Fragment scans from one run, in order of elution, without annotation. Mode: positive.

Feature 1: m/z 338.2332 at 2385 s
Weak, ≤ 5 % at m/z 178.123 147.117 107.086 93.071.
Medium, 5–20 % at m/z 284.201 203.143 179.143 175.148 172.097 168.102 162.136 159.117 150.136 135.117 133.101 119.086 109.102 105.070 104.071 95.086 81.071.
Strong, 20–50 % at m/z 292.227 274.217 219.138 161.133 149.133 118.087.
Very strong, > 50 % at m/z 72.082.

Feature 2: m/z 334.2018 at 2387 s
Weak, ≤ 5 % at m/z 201.096 113.060.
Medium, 5–20 % at m/z 318.207 300.196 247.133 246.149 201.128 200.092 193.086 186.076 184.097 183.117 177.128 175.112 149.060 147.117 136.120 126.019 107.086 100.076 95.086 93.071 81.071 79.055 67.055.
Strong, 20–50 % at m/z 229.123 149.133.
Very strong, > 50 % at m/z 135.117.

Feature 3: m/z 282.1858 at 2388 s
Weak, ≤ 5 % at m/z 240.139 214.123 204.139 159.117 147.117 145.101 135.117 133.101 123.117 121.101 119.086 109.102 107.086 105.070 93.070 91.055 67.055 57.071.
Medium, 5–20 % at m/z 254.154 202.123 150.092 136.076 97.102 95.086 83.086 81.071 69.071.
Very strong, > 50 % at m/z 282.185.

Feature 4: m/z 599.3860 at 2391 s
Weak, ≤ 5 % at m/z 322.178 202.123 169.069 107.086 93.070.
Medium, 5–20 % at m/z 301.200 283.189 192.102 152.071 136.120 136.076.
Strong, 20–50 % at m/z 166.086.
Very strong, > 50 % at m/z 300.196 282.185 168.066 135.117.

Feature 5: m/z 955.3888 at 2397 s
Weak, ≤ 5 % at m/z 639.172 580.154 283.189 202.123 192.102 107.086 93.071 79.055.
Medium, 5–20 % at m/z 589.135 562.144 501.119 301.200 193.050 183.066 166.087 152.071 136.076.
Strong, 20–50 % at m/z 579.150 561.140 282.186.
Very strong, > 50 % at m/z 300.196 168.066 135.117.

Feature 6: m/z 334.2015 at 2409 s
Weak, ≤ 5 % at m/z 318.207 316.191 211.112 199.112 173.133 133.102 126.019 121.102 100.076.
Medium, 5–20 % at m/z 246.149 229.123 217.123 187.112 186.076 183.117 177.128 175.112 159.117 147.117 140.071 136.120 107.086 93.071 81.071 79.055.
Strong, 20–50 % at m/z 201.128 149.133.
Very strong, > 50 % at m/z 135.117.

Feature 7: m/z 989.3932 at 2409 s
Weak, ≤ 5 % at m/z 590.137 571.125 377.065 313.273 197.081 173.133 168.066 105.070 93.071.
Medium, 5–20 % at m/z 621.162 580.153 562.143 543.130 501.118 483.110 455.097 322.179 300.197 201.128 193.050 184.074 183.066 169.050 135.117.
Strong, 20–50 % at m/z 639.172 589.135.
Very strong, > 50 % at m/z 579.150 561.140.

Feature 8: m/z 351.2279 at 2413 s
Weak, ≤ 5 % at m/z 317.194 292.191 247.153 247.133 211.112 200.092 199.112 183.117 173.133 158.037 147.117 81.071.
Medium, 5–20 % at m/z 298.181 217.123 201.128 187.112 177.128 175.112 159.117 140.071 136.120 107.086 93.071.
Strong, 20–50 % at m/z 316.191 246.149 229.123 149.133.
Very strong, > 50 % at m/z 135.117.

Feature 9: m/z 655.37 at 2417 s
Weak, ≤ 5 % at m/z 571.123 543.129 533.144 529.114 511.102 487.104 483.109 211.060 141.055.
Medium, 5–20 % at m/z 589.134 377.066 323.181 169.050 151.039 123.044.
Strong, 20–50 % at m/z 579.150 561.140 501.119 193.050 183.065.
Very strong, > 50 % at m/z 322.178.

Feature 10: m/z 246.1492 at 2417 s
Weak, ≤ 5 % at m/z 172.088 171.102 145.101 137.060 135.117 125.096 119.086 107.086 97.102 95.086 81.071.
Medium, 5–20 % at m/z 230.126 202.131 173.133 173.096 141.070 109.102.
Strong, 20–50 % at m/z 229.122 183.117 124.087.
Very strong, > 50 % at m/z 246.149 201.128.

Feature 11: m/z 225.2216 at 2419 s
Weak, ≤ 5 % at m/z 189.164 151.028 149.133 149.024 147.117 137.133 133.101 111.117 99.970 96.090 93.070 91.055 85.066 57.071 55.055.
Medium, 5–20 % at m/z 161.970 150.027 143.959 123.117 117.980 105.034 97.102.
Strong, 20–50 % at m/z 109.102 83.086 81.071 69.071 67.055.
Very strong, > 50 % at m/z 95.086.

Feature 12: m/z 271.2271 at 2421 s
Weak, ≤ 5 % at m/z 147.117 135.117 125.133 71.086 57.071.
Medium, 5–20 % at m/z 207.211 167.107 151.148 137.133 111.117 97.102 96.090.
Strong, 20–50 % at m/z 123.117 109.102 83.086 69.071 67.055.
Very strong, > 50 % at m/z 95.086 81.071.

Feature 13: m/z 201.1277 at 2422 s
Weak, ≤ 5 % at m/z 155.086.
Medium, 5–20 % at m/z 186.104 174.100 173.133 145.101 131.086.
Strong, 20–50 % at m/z 172.088.
Very strong, > 50 % at m/z 201.128 173.096.

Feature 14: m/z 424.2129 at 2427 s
Weak, ≤ 5 % at m/z 424.212 381.157 274.071 249.095 164.071 109.102 107.086 105.070 95.086 93.070.
Medium, 5–20 % at m/z 340.190 190.095 177.128 161.096 149.133 135.117 81.071 69.071.
Strong, 20–50 % at m/z 248.092.
Very strong, > 50 % at m/z 189.091.

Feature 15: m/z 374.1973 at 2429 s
Weak, ≤ 5 % at m/z 356.184 315.208 183.117 177.127 172.089 128.071 120.089 109.102 95.086 81.071 69.071.
Medium, 5–20 % at m/z 202.131 174.136 173.096 149.133 145.101 135.117 131.086 75.101.
Strong, 20–50 % at m/z 201.128 119.086.
Very strong, > 50 % at m/z 173.133 74.097.

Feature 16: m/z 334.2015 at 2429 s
Weak, ≤ 5 % at m/z 298.180 292.191 245.118 211.112 199.112 173.133 171.117 133.102 131.086 81.071 79.055.
Medium, 5–20 % at m/z 316.191 246.149 229.123 217.123 187.112 183.117 177.128 175.112 159.117 149.133 147.117 140.071 136.120 107.086 93.071.
Strong, 20–50 % at m/z 201.128.
Very strong, > 50 % at m/z 135.117.

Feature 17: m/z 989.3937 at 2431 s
Weak, ≤ 5 % at m/z 590.137 580.153 533.144 529.112 316.191 246.149 211.060 151.039 149.132.
Medium, 5–20 % at m/z 639.171 621.160 571.124 562.143 543.129 511.103 483.108 455.097 377.065 322.178 193.050 184.074 169.050 135.117.
Strong, 20–50 % at m/z 589.134 579.150 501.118 183.065.
Very strong, > 50 % at m/z 561.139.

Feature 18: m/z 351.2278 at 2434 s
Weak, ≤ 5 % at m/z 334.201 247.153 200.092 199.112 173.133 158.037 150.136 147.117 81.071 79.055.
Medium, 5–20 % at m/z 298.180 247.133 217.123 187.112 183.117 177.128 175.112 159.117 140.071 136.120 107.086 93.071.
Strong, 20–50 % at m/z 316.191 246.149 229.123 201.128 149.133.
Very strong, > 50 % at m/z 135.117.

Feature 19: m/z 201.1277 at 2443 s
Weak, ≤ 5 % at m/z 186.104 88.076.
Medium, 5–20 % at m/z 174.100 173.133 145.101 131.086.
Strong, 20–50 % at m/z 172.089.
Very strong, > 50 % at m/z 201.128 173.096.

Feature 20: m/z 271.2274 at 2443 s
Weak, ≤ 5 % at m/z 177.128 151.148 125.097 115.039 107.086 96.090 71.086 55.055.
Medium, 5–20 % at m/z 211.170 207.211 192.139 185.118 167.107 149.133 147.117 137.133 135.117 121.102 111.117 97.102 57.071.
Strong, 20–50 % at m/z 123.117 83.086 69.071 67.055.
Very strong, > 50 % at m/z 109.102 95.086 81.071.

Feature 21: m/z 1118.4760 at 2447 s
Weak, ≤ 5 % at m/z 265.253 149.132 81.071.
Medium, 5–20 % at m/z 561.140 340.293 308.295 184.074 155.010.
Very strong, > 50 % at m/z 339.289.

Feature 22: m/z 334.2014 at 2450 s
Weak, ≤ 5 % at m/z 300.196 150.136.
Medium, 5–20 % at m/z 318.206 316.191 246.149 229.123 217.123 187.112 186.076 184.097 183.117 177.128 175.112 168.066 166.050 159.117 147.117 140.071 136.120 126.019 107.086 93.070 81.071 79.055 72.082.
Strong, 20–50 % at m/z 201.128 149.133.
Very strong, > 50 % at m/z 135.117.

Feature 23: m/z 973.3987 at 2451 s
Weak, ≤ 5 % at m/z 621.161 571.124 455.099 282.186 211.060 173.133 151.039 123.044.
Medium, 5–20 % at m/z 590.138 580.155 562.143 543.129 511.103 501.118 483.109 377.065 300.196 193.050 186.076 184.097 184.074 183.066 169.050 135.117.
Strong, 20–50 % at m/z 589.134 579.150 318.206.
Very strong, > 50 % at m/z 561.139.

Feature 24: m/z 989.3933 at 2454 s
Weak, ≤ 5 % at m/z 639.169 571.125 511.103 455.097 211.060 197.081 184.074 135.117.
Medium, 5–20 % at m/z 621.162 590.137 580.155 562.144 543.129 501.119 483.110 377.066 193.050 183.065 169.050.
Strong, 20–50 % at m/z 589.134 579.150.
Very strong, > 50 % at m/z 561.139.

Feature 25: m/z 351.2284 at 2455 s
Weak, ≤ 5 % at m/z 271.170 247.133 217.123 187.112 183.117 175.112 150.136 147.117 121.102 95.086 79.055 74.097 67.055.
Medium, 5–20 % at m/z 316.191 298.181 229.123 201.128 177.128 159.117 158.037 140.071 136.120 107.086 93.071 81.071.
Strong, 20–50 % at m/z 246.149 149.133.
Very strong, > 50 % at m/z 135.117.

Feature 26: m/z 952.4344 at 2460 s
Weak, ≤ 5 % at m/z 639.173 511.103 455.099 211.060 184.074 155.070 151.039 123.044.
Medium, 5–20 % at m/z 621.161 590.138 580.155 562.143 543.129 501.119 483.109 377.066 193.050 169.050.
Strong, 20–50 % at m/z 589.135 579.150 183.066.
Very strong, > 50 % at m/z 561.140.

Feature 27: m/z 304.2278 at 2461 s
Weak, ≤ 5 % at m/z 206.154 95.086.
Medium, 5–20 % at m/z 287.220 177.128 172.097 171.121 161.133 160.120 154.086 154.050 149.133 136.120 125.096 124.076 111.081 107.086 93.071 81.071 79.055.
Strong, 20–50 % at m/z 304.227 159.117 111.117 109.102 83.086 69.071.
Very strong, > 50 % at m/z 286.217 170.118 135.117.

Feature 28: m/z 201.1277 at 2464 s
Weak, ≤ 5 % at m/z 186.104 183.117.
Medium, 5–20 % at m/z 174.100 145.101 131.086 128.144 119.086.
Strong, 20–50 % at m/z 173.133 172.089.
Very strong, > 50 % at m/z 201.128 173.096.

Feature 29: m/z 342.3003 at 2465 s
Medium, 5–20 % at m/z 324.195 149.133 121.102 105.071 97.102 74.097 57.071 55.055.
Strong, 20–50 % at m/z 279.233 240.233 210.077 173.133 137.133 123.117 119.086 119.050 109.102 107.086 93.071 83.086 69.071 67.055.
Very strong, > 50 % at m/z 163.076 135.117 105.034 101.024 95.086 81.071.

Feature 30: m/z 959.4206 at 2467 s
Weak, ≤ 5 % at m/z 661.153 211.060 169.050 151.039.
Medium, 5–20 % at m/z 621.161 590.138 580.154 562.143 543.129 511.102 501.119 483.109 377.066 339.289 304.227 286.217 193.050 184.074 183.065 170.118 135.117.
Strong, 20–50 % at m/z 589.135 579.150.
Very strong, > 50 % at m/z 561.140.

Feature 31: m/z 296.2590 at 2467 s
Medium, 5–20 % at m/z 261.222 209.154 187.148 173.133 163.148 159.117 149.133 149.024 147.117 137.133 135.117 133.101 131.086 121.102 119.086 107.086 97.102 93.070 83.086 71.086 69.071 57.071.
Strong, 20–50 % at m/z 279.232 123.117 109.102.
Very strong, > 50 % at m/z 95.086 81.071 67.055.

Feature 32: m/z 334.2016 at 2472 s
Medium, 5–20 % at m/z 318.206 298.180 288.196 263.128 246.149 229.122 217.122 186.076 184.097 184.061 177.128 175.112 168.066 154.086 147.117 140.071 136.120 126.019 107.086 98.061 93.070 81.071.
Strong, 20–50 % at m/z 316.191 201.128 166.050 149.133 72.082.
Very strong, > 50 % at m/z 135.117.

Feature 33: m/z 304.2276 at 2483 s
Weak, ≤ 5 % at m/z 213.128 206.154 149.133 128.107 72.082 55.055.
Medium, 5–20 % at m/z 304.227 287.220 177.128 172.097 161.133 154.086 136.120 124.076 111.081 107.086 93.071 79.055 69.071.
Strong, 20–50 % at m/z 159.117 109.102 83.086.
Very strong, > 50 % at m/z 286.217 170.118 135.117.

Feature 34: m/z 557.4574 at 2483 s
Medium, 5–20 % at m/z 521.437 401.342 331.263 317.247 201.164 187.148 159.117 147.117 145.101 135.117 133.101 131.086 123.117 121.102 107.086 93.071 83.086 69.071.
Strong, 20–50 % at m/z 175.148 173.133 161.133 119.086 109.102 105.070 95.086 67.055.
Very strong, > 50 % at m/z 557.457 81.071.

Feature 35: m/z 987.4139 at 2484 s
Weak, ≤ 5 % at m/z 455.097 333.226 300.197 151.040 123.045.
Medium, 5–20 % at m/z 639.170 621.161 590.138 580.153 562.143 543.130 511.103 501.119 483.110 377.066 314.212 200.092 198.113 193.050 184.074 183.065 182.082 169.050 135.117.
Strong, 20–50 % at m/z 589.135 579.150 332.222.
Very strong, > 50 % at m/z 561.140.

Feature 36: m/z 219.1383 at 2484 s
Weak, ≤ 5 % at m/z 183.117 172.088 149.096 147.117 133.101 109.102 93.070 89.060 81.071 69.071.
Medium, 5–20 % at m/z 201.164 191.143 174.136 173.096 161.133 159.117 149.133 145.101 141.001 135.117 131.086 121.102 95.086 95.050.
Strong, 20–50 % at m/z 201.128 119.086.
Very strong, > 50 % at m/z 219.138 173.133.

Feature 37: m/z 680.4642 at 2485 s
Weak, ≤ 5 % at m/z 315.215 168.102 136.120.
Medium, 5–20 % at m/z 333.225 300.196 198.113 182.081.
Strong, 20–50 % at m/z 314.212 200.092.
Very strong, > 50 % at m/z 332.222 135.117.

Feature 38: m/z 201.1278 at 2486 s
Weak, ≤ 5 % at m/z 183.117 155.086.
Medium, 5–20 % at m/z 186.104 174.100 145.101 131.086 119.086.
Strong, 20–50 % at m/z 173.133 172.089 128.144.
Very strong, > 50 % at m/z 201.128 173.096.

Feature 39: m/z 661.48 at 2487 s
Weak, ≤ 5 % at m/z 315.215 168.102 136.120.
Medium, 5–20 % at m/z 333.226 300.196 198.113 184.074 182.082.
Strong, 20–50 % at m/z 314.212 200.092.
Very strong, > 50 % at m/z 332.222 135.117.

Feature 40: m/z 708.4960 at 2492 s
Weak, ≤ 5 % at m/z 315.215 168.102 136.120.
Medium, 5–20 % at m/z 333.226 300.196 198.113 182.082.
Strong, 20–50 % at m/z 314.212 200.092 135.117.
Very strong, > 50 % at m/z 332.222.

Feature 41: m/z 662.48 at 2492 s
Weak, ≤ 5 % at m/z 301.200 282.186 273.185 272.201 201.095 155.070 149.133 141.055 107.086 93.071.
Medium, 5–20 % at m/z 315.215 300.196 184.074 168.102 136.120.
Strong, 20–50 % at m/z 333.225 314.212 198.113 182.081.
Very strong, > 50 % at m/z 332.222 200.092 135.117.

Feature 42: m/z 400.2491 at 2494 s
Weak, ≤ 5 % at m/z 340.226 300.196 282.186 222.113 219.138 208.097 182.118 179.107 178.131 168.066 159.117 107.086 93.071.
Medium, 5–20 % at m/z 400.250 382.238 358.237 341.211 250.108 224.129 201.128 150.136 135.117 81.071 69.046.
Strong, 20–50 % at m/z 177.128.
Very strong, > 50 % at m/z 149.133.

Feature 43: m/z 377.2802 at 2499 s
Weak, ≤ 5 % at m/z 282.186 273.185 234.150 201.096 141.055 107.086 93.070.
Medium, 5–20 % at m/z 333.225 315.215 300.196 168.102 155.070 136.120.
Strong, 20–50 % at m/z 314.212 198.113 182.081.
Very strong, > 50 % at m/z 332.222 200.092 135.117.

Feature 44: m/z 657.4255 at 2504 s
Medium, 5–20 % at m/z 355.207 326.209.
Very strong, > 50 % at m/z 354.204.

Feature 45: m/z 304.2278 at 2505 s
Weak, ≤ 5 % at m/z 269.190 178.131 129.091 126.092 72.082.
Medium, 5–20 % at m/z 287.220 213.128 206.154 154.087 149.133 136.120 107.086 93.070 79.055 69.071 55.055.
Strong, 20–50 % at m/z 304.227 177.128 172.097 161.133 159.117 124.076 111.081 109.102.
Very strong, > 50 % at m/z 286.217 170.118 135.117 83.086.

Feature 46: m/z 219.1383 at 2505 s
Weak, ≤ 5 % at m/z 201.164 183.117 174.136 173.096 172.088 159.081 149.096 141.001 135.117 133.101 121.102 107.086 95.050 93.070 81.071 71.014 68.998.
Medium, 5–20 % at m/z 201.128 191.143 159.117 149.133 147.117 145.101 131.086 119.086 95.086.
Strong, 20–50 % at m/z 173.133.
Very strong, > 50 % at m/z 219.138.

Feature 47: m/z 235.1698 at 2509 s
Weak, ≤ 5 % at m/z 219.139 218.154 217.159 201.128 189.164 189.128 180.110 175.112 171.117 161.133 159.065 149.133 133.102 119.086 107.086 101.060 95.086 93.071 85.029 81.071 69.071 57.071.
Medium, 5–20 % at m/z 179.107 177.128 173.133 159.117 135.117.
Very strong, > 50 % at m/z 235.170.

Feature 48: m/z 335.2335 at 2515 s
Medium, 5–20 % at m/z 318.207 316.218 300.196 294.243 229.123 202.097 201.128 201.095 186.076 184.097 183.085 178.131 159.117 150.136 147.117 137.124 107.086 95.086 93.071 81.071 79.055 72.082 67.055.
Strong, 20–50 % at m/z 207.099 149.133 136.120.
Very strong, > 50 % at m/z 177.128 135.117.

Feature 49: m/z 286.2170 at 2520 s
Weak, ≤ 5 % at m/z 269.190 258.185 229.099 224.967 206.154 173.037 163.148 160.977 160.120 149.133 135.117 125.000 109.101 105.070 98.985 95.086 91.055 83.086 81.071 72.082 63.000.
Medium, 5–20 % at m/z 213.128 161.133 124.076 111.117 69.071.
Strong, 20–50 % at m/z 159.117.
Very strong, > 50 % at m/z 286.217.

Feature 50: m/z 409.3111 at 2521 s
Medium, 5–20 % at m/z 392.304 363.304 349.253 335.128 249.164 237.164 209.132 197.133 183.117 145.101 121.102.
Strong, 20–50 % at m/z 409.311 373.289 323.128 283.170 267.175 247.149 239.144 149.133 135.117 109.102 107.086 95.086 83.086 81.071.
Very strong, > 50 % at m/z 391.300 265.159 69.071.

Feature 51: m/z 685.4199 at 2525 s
Weak, ≤ 5 % at m/z 201.128 173.133.
Medium, 5–20 % at m/z 355.207 184.074.
Very strong, > 50 % at m/z 354.204.

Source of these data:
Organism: Aspergillus aculeatus
MS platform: Q Exactive
Dataset: FAC-MS A terreus
